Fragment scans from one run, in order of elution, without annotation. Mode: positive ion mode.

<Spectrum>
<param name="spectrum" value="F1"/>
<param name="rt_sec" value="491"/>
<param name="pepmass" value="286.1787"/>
<m_z>286.1751 186.0530 175.0597 159.0687 130.0649 200.0692 147.0550 199.0935 160.0693 92.0589 201.0771 146.0584 163.0506 174.0555 187.0883 210.0878 214.0979 158.0581 188.0705 189.0778 166.9351 248.0254 221.7856 284.3182 202.0757</m_z>
<h>1000 875 516 251 164 159 143 138 135 130 108 103 103 95 95 87 77 71 71 69 66 63 61 53 40</h>
</Spectrum>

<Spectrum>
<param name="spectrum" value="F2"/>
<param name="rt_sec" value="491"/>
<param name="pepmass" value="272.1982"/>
<m_z>272.1996 159.0659 270.1838 184.0732 185.0828 175.0593 172.0694 186.0894 160.0675 188.0624 168.0818 225.0630 198.0836 174.0469</m_z>
<h>1000 391 334 200 183 173 145 139 112 73 65 59 55 31</h>
</Spectrum>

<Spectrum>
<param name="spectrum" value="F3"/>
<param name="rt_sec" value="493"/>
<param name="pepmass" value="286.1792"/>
<m_z>186.0541 175.0624 146.0611 188.0695 159.0679 176.0640 148.0729 127.0872 185.0718 126.0975 184.0683 147.0586 187.0557 201.0771 202.0846 158.0551 162.0509 171.0698 200.0595 284.1892 212.1067 90.9735 199.0485 183.0440 214.0886 284.3344 172.0801</m_z>
<h>1000 701 500 379 346 234 173 159 150 145 145 131 131 131 126 122 112 112 112 112 108 103 103 98 93 93 89</h>
</Spectrum>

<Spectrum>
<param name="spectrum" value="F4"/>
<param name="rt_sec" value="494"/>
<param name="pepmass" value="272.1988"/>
<m_z>272.1960 159.0633 184.0731 270.1855 185.0753 172.0712 186.0897 160.0702 175.0612 168.0818 198.0875 199.0935 158.0631 147.0663 187.0847 174.0792</m_z>
<h>1000 429 386 278 264 224 216 168 119 97 97 97 62 60 60 57</h>
</Spectrum>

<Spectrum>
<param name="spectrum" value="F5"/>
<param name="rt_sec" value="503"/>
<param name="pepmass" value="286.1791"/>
<m_z>286.1762 175.0622 186.0561 201.0782 174.0517 188.0632 198.0886 159.0713 176.0717 284.1940 202.0714 200.0897 172.0751 147.0797 189.0839 160.0738 187.0509 268.1760 146.0563 226.1208 271.1851 130.0802 216.0903</m_z>
<h>1000 653 393 126 119 106 106 104 91 89 87 82 78 76 76 69 69 69 59 54 46 41 41</h>
</Spectrum>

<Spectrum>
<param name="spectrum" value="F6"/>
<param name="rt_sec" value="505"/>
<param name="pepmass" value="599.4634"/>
<m_z>599.4634 582.0370 226.9529 319.1050 487.3376 261.1671 475.4141 596.6131 597.5041 326.2382 185.0866 313.2679 284.3316 307.2501 222.0915 385.0405 561.4073 595.8971</m_z>
<h>1000 76 53 48 38 35 32 32 32 31 29 27 26 26 25 25 25 25</h>
</Spectrum>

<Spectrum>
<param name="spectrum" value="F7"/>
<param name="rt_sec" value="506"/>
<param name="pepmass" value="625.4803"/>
<m_z>625.4804 286.1833 277.2927 216.9220 226.9496 419.3035 582.4523 465.3638 199.1134 242.1106 239.9533 305.1977 321.1350 357.1356 614.7784 507.2852</m_z>
<h>1000 53 51 47 47 47 47 43 42 42 39 37 35 35 34 31</h>
</Spectrum>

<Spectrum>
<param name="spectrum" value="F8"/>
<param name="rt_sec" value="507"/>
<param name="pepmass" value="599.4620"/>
<m_z>599.4659 241.0317 430.9094 555.4676 556.5061 498.8948 319.2086 316.2319 346.1762 487.3730 596.3720 122.0946 286.1736 393.3033 283.2696 578.4310 271.1401 314.2110 369.2843 566.7781 356.1618 383.3802 536.4949 559.3969</m_z>
<h>1000 38 38 37 36 35 32 31 31 31 30 27 27 27 26 26 25 24 24 24 23 23 23 23</h>
</Spectrum>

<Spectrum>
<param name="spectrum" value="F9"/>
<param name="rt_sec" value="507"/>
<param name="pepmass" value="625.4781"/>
<m_z>625.4802 158.9665 226.9605 244.9564 560.2867 216.9221 284.2467 585.4384 589.8154 90.9747 205.0307 560.5281 494.4060 605.4286 581.3935 622.4273 311.2979 217.9324 260.1698 467.1824 623.5364</m_z>
<h>1000 264 151 89 89 86 84 78 73 70 65 62 59 59 57 57 54 51 51 51 46</h>
</Spectrum>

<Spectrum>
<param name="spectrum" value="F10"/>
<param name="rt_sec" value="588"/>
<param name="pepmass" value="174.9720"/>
<m_z>174.9735 138.9487 142.9823 156.9644 97.0009 78.9909 134.9895 143.9836 154.9467 133.0710 97.9927 115.9681 158.0565 160.0905 167.9511 109.0991 120.9558 150.9502 170.9631 139.9592</m_z>
<h>1000 395 287 236 196 168 116 114 111 99 97 97 88 88 85 71 71 65 65 54</h>
</Spectrum>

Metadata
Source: Pseudomonas aeruginosa
Instrument: microTOF LC
Strain: PA14
Extract: ethyl acetate/methanol
Genotype: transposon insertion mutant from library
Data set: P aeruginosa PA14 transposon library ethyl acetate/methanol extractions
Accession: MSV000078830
